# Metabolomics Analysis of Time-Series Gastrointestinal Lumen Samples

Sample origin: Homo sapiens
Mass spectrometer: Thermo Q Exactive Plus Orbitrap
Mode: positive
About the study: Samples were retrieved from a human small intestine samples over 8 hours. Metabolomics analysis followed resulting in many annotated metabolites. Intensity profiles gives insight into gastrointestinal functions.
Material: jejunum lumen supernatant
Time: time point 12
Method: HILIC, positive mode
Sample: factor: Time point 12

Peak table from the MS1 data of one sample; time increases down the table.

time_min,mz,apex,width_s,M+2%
5.71,61.040,4.3e5,35,-
5.71,120.081,3.9e5,3,-
5.71,384.151,3.3e5,2,-
5.71,175.108,3.3e5,3,-
5.72,495.381,1.8e6,22,-
5.72,144.983,1.7e6,42,-
5.72,247.145,8.4e5,3,-
5.72,146.981,7.8e5,37,-
5.72,438.299,7.0e5,2,-
5.72,207.059,6.1e5,19,-
5.72,139.025,3.8e5,19,-
5.72,728.486,3.4e5,2,-
5.72,543.311,3.0e5,2,-
5.72,500.360,2.9e5,2,-
5.72,551.284,2.5e5,3,-
5.72,137.071,7.6e5,22,-
5.72,574.361,5.1e5,3,-
5.72,546.329,5.0e5,3,-
5.72,404.302,2.7e5,2,-
5.73,288.124,8.4e5,2,-
5.73,430.296,7.1e5,6,-
5.73,534.321,4.3e5,2,-
5.73,214.150,3.9e5,2,-
5.74,538.321,2.0e6,2,6
5.74,111.064,1.4e6,2,-
5.74,601.390,9.5e5,2,-
5.74,573.359,8.2e5,3,-
5.74,578.314,6.0e5,3,-
5.74,61.813,3.1e5,2,-
5.74,520.311,2.6e5,2,-
5.75,104.107,7.1e5,9,-
5.75,330.228,6.3e5,3,-
5.75,468.250,3.9e5,4,-
5.75,79.021,2.8e5,35,-
5.76,352.161,9.2e5,4,-
5.76,204.087,8.6e5,5,-
5.76,135.102,6.3e5,37,-
5.76,214.147,6.0e5,7,-
5.76,324.130,5.6e5,4,-
5.76,245.060,5.2e5,5,-
